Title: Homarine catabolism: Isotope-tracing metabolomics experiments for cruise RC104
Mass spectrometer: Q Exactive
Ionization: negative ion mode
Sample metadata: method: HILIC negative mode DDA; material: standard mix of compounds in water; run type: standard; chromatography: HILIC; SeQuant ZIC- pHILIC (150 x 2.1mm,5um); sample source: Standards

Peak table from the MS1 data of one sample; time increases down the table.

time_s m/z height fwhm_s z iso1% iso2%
226 82.029 1.6e5 20 - - -
226 131.035 9.4e4 11 - - -
226 68.013 8.6e4 9 - - -
226 138.066 7.5e4 10 - - -
228 61.115 1.3e5 46 - - -
228 225.946 9.9e4 15 - - -
229 144.066 2.2e6 34 1 6 2
229 61.995 1.8e6 5 - - -
229 162.950 1.6e5 23 - - -
233 61.987 1.6e6 7 - - -
238 214.081 1.4e5 14 - - -
238 61.000 1.4e5 20 - - -
240 61.017 9.3e4 5 - - -
244 111.019 1.6e6 22 1 4 -
244 61.987 1.6e6 25 - - -
250 214.081 1.5e5 5 - - -
250 61.017 1.2e5 6 - - -
255 61.001 1.2e5 5 - - -
257 162.959 7.1e4 60 - - -
261 145.051 1.0e5 8 - - -
266 61.987 1.4e6 8 - - -
266 146.965 2.6e5 70 - - -
270 214.081 1.4e5 13 - - -
274 214.080 1.4e5 7 - - -
277 108.020 3.8e5 8 1 7 -
279 106.040 1.9e6 14 1 4 1
279 107.035 4.8e5 21 1 3 -
279 132.056 2.3e5 14 - - -
279 145.051 1.3e5 9 - - -
279 120.056 1.3e5 13 - - -
279 92.024 1.2e5 13 - - -
279 105.045 9.5e4 24 - - -
279 136.051 8.4e4 18 - - -
279 133.051 8.0e4 9 - - -
279 121.051 8.0e4 14 - - -
279 131.035 7.7e4 5 - - -
279 148.051 7.7e4 14 - - -
279 171.067 7.1e4 9 - - -
281 109.028 8.2e5 22 1 7 -
283 153.018 8.1e6 22 1 7 1
283 108.020 5.2e5 16 - - -
283 152.011 1.0e5 21 - - -
284 61.001 1.5e5 17 - - -
284 61.017 1.2e5 5 - - -
287 61.115 1.1e5 15 - - -
289 61.987 1.8e6 30 - - -
295 134.046 3.1e6 38 1 5 -
295 329.085 2.3e5 31 - - -
295 61.001 1.5e5 13 - - -
296 266.089 1.1e5 34 1 17 -
298 132.056 1.6e5 16 - - -
300 76.969 1.4e5 591 - - -
302 62.996 1.9e6 95 - - -
303 376.093 1.8e5 19 1 12 -
306 193.973 9.2e4 30 - - -
307 108.995 6.7e6 24 1 2 4
307 79.956 1.9e5 23 - - -
307 61.000 1.4e5 13 - - -
308 61.995 1.8e6 5 - - -
308 240.982 1.4e5 20 - - -
312 61.987 1.6e6 11 - - -
312 214.081 1.2e5 6 - - -
312 212.054 9.3e4 5 - - -
312 166.017 7.3e4 6 - - -
316 132.056 1.9e5 13 - - -
316 145.051 1.2e5 13 - - -
316 92.024 1.0e5 15 - - -
316 120.056 1.0e5 13 - - -
316 107.043 8.2e4 12 - - -
316 118.040 8.1e4 11 - - -
316 131.035 7.8e4 8 - - -
316 105.045 7.5e4 12 - - -
320 214.080 1.4e5 19 - - -
325 61.000 1.4e5 5 - - -
325 141.000 7.8e4 107 - - -
325 394.002 7.3e4 18 1 21 -
326 214.081 1.6e5 20 - - -
329 61.001 1.5e5 21 - - -
331 188.905 3.3e5 23 - - -
332 126.904 1.0e7 25 - - -
333 316.739 3.0e5 28 - - -
335 61.987 2.1e6 18 - - -
336 443.643 9.9e4 25 - - -
337 211.882 1.6e5 22 - - -
340 61.995 2.0e6 71 - - -
340 62.996 1.9e6 73 - - -
340 130.050 1.6e6 36 - - -
340 318.737 1.4e5 26 - - -
340 82.029 1.4e5 13 - - -
340 61.017 9.9e4 10 - - -
341 61.987 2.6e6 13 - - -
341 83.024 5.5e5 11 - - -
341 92.024 1.2e5 10 - - -
341 65.013 7.8e4 10 - - -
341 111.055 7.5e4 10 - - -
341 136.051 7.2e4 9 - - -
342 212.055 1.1e5 41 - - -
343 179.996 1.1e5 42 - - -
343 131.053 1.0e5 26 - - -
345 106.040 1.8e6 10 1 4 -
